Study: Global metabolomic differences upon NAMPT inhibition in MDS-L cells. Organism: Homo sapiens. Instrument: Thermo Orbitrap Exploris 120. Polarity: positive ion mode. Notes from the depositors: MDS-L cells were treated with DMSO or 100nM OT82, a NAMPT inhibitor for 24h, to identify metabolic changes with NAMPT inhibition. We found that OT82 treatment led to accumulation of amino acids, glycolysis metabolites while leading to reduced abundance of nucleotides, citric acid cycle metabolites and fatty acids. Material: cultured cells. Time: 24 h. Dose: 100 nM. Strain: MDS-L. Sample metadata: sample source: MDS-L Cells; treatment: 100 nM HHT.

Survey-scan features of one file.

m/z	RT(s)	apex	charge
771.487	148	1.6e6	1
722.506	149	3.5e6	1
727.461	149	2.1e6	1
678.479	149	4.4e6	1
683.435	149	2.3e6	1
639.408	150	2.7e6	1
634.453	150	4.5e6	1
113.071	150	5.7e5	-
590.427	150	4.2e6	1
595.382	150	2.3e6	1
546.400	151	3.3e6	1
551.356	151	2.5e6	1
507.329	151	2.9e6	1
502.374	151	1.6e6	1
463.303	152	2.2e6	1
400.379	152	1.1e6	1
419.277	152	1.1e6	1
458.348	152	8.5e5	1
659.288	157	2.6e6	1
682.364	157	2.6e6	1
654.333	157	1.8e6	1
637.306	157	9.5e5	1
512.416	158	8.0e5	1
517.371	158	6.0e5	1
473.345	158	1.1e6	1
468.390	158	9.8e5	1
576.332	159	2.3e6	1
429.319	159	1.8e6	1
553.256	159	8.2e5	1
424.363	159	7.1e5	1
385.293	159	1.3e6	1
80.050	160	2.1e6	-
341.266	160	7.9e5	1
113.071	163	6.3e5	-
99.055	163	5.2e5	1
388.394	167	6.9e5	-
487.361	167	6.4e5	-
482.405	167	6.0e5	1
443.335	168	1.5e6	1
399.308	168	1.3e6	1
422.384	168	5.2e5	1
394.353	168	6.6e5	1
438.379	168	5.6e5	1
355.282	169	1.2e6	1
378.358	169	6.3e5	1
113.071	170	5.9e5	1
85.076	170	6.5e5	-
124.087	173	7.1e5	-
85.076	173	6.2e5	1
99.055	173	5.6e5	-
85.076	179	5.7e5	-
457.350	185	5.3e5	1
85.076	194	5.1e5	-
99.055	197	5.8e5	-
124.087	203	7.2e5	1
99.055	203	7.0e5	1
85.076	203	6.5e5	1
113.071	203	5.2e5	1
85.076	206	8.6e5	-
99.055	206	6.5e5	-
83.061	206	5.3e5	-
666.369	207	1.2e6	1
643.293	207	1.1e6	1
85.076	210	6.5e5	1
99.055	210	5.3e5	1
99.055	212	6.6e5	-
536.166	215	7.2e6	1
564.197	215	1.4e6	1
541.121	215	1.1e6	1
610.185	217	6.4e5	1
85.076	217	8.2e5	1
81.045	218	2.9e6	-
99.055	218	1.0e6	1
113.071	218	7.3e5	1
83.061	218	6.4e5	-
87.092	218	5.4e5	-
99.055	220	5.9e5	-
85.076	222	5.6e5	-
85.076	225	6.6e5	-
413.266	225	2.2e6	1
294.939	226	1.6e6	1
226.951	226	1.3e7	1
430.914	226	4.6e6	1
362.926	226	4.1e6	1
498.902	226	2.9e6	1
158.964	226	2.8e6	1
425.215	226	1.8e6	1
216.923	226	5.6e5	-
540.890	226	5.2e5	1
74.096	227	6.0e6	1
90.977	227	5.7e6	1
566.889	227	2.0e6	1
634.877	227	1.3e6	-
702.864	227	1.2e6	1
770.851	227	9.2e5	1
838.839	227	7.7e5	1
391.284	227	5.5e5	1
247.167	227	1.2e7	1
102.128	227	6.6e6	1
124.087	227	9.2e5	1
144.982	227	1.6e7	1
145.170	227	6.7e6	1
173.201	227	3.0e6	-
100.112	227	2.1e6	-
171.186	227	2.0e6	1
117.139	227	1.6e6	-
241.204	227	8.5e5	-
201.233	227	6.7e5	-
214.228	227	6.4e5	-
121.966	227	6.2e5	-
130.159	227	6.0e5	-
223.988	227	3.6e6	-
230.140	227	1.2e6	-
111.020	228	2.9e8	-
112.018	228	1.1e8	1
184.986	228	6.0e7	1
90.507	228	3.9e7	-
111.522	228	2.5e7	-
113.017	228	1.7e7	-
91.505	228	1.3e7	-
94.045	228	1.0e7	-
140.996	228	6.9e6	1
143.959	228	5.0e6	-
82.537	228	4.2e6	-
188.979	228	3.4e6	-
185.983	228	3.1e6	-
101.509	228	3.0e6	-
330.916	228	3.0e6	-
289.889	228	2.7e6	-
119.528	228	2.6e6	-
161.970	228	2.2e6	-
145.954	228	2.1e6	-
400.764	228	2.0e6	2
151.035	228	1.9e6	1
92.504	228	1.7e6	-
332.917	228	1.7e6	-
91.009	228	1.6e6	-
291.890	228	1.6e6	-
112.517	228	1.5e6	-
91.006	228	1.4e6	-
101.012	228	1.3e6	-
334.912	228	1.3e6	-
73.532	228	1.3e6	-
211.011	228	1.2e6	-
293.885	228	1.1e6	-
228.008	228	1.0e6	-
190.978	228	1.0e6	-
163.965	228	8.8e5	-
95.044	228	8.8e5	-
101.010	228	8.6e5	-
120.526	228	8.5e5	-
187.981	228	7.8e5	-
401.762	228	7.7e5	2
113.528	228	7.6e5	-
123.040	228	6.9e5	-
92.006	228	6.3e5	-
309.900	228	6.0e5	-
182.022	228	5.1e5	-
99.512	228	6.1e7	-
182.985	228	3.5e7	1
131.534	228	3.1e7	-
100.510	228	2.4e7	-
139.988	228	2.4e7	1
207.018	228	2.1e7	1
141.959	228	1.3e7	-
80.050	228	1.3e7	-
111.519	228	1.2e7	-
132.531	228	1.2e7	-
112.520	228	9.9e6	-
165.991	228	7.4e6	1
156.991	228	5.6e6	1
112.518	228	4.8e6	-
184.002	228	4.7e6	1
115.964	228	4.3e6	-
100.011	228	3.5e6	-
132.035	228	3.2e6	-
226.012	228	2.9e6	-
287.889	228	2.4e6	1
180.990	228	2.3e6	-
163.991	228	2.3e6	-
108.518	228	2.0e6	-
117.960	228	1.9e6	-
120.026	228	1.8e6	-
328.916	228	1.7e6	1
133.530	228	1.5e6	-
143.981	228	1.4e6	-
113.518	228	1.4e6	-
181.014	228	1.2e6	-
78.999	228	1.1e6	-
140.962	228	1.1e6	-
138.995	228	1.1e6	-
307.900	228	9.9e5	-
291.885	228	9.6e5	-
157.989	228	9.5e5	-
332.911	228	8.9e5	-
133.033	228	8.8e5	-
305.900	228	7.7e5	-
121.023	228	7.6e5	-
208.015	228	7.3e5	-
271.917	228	7.0e5	-
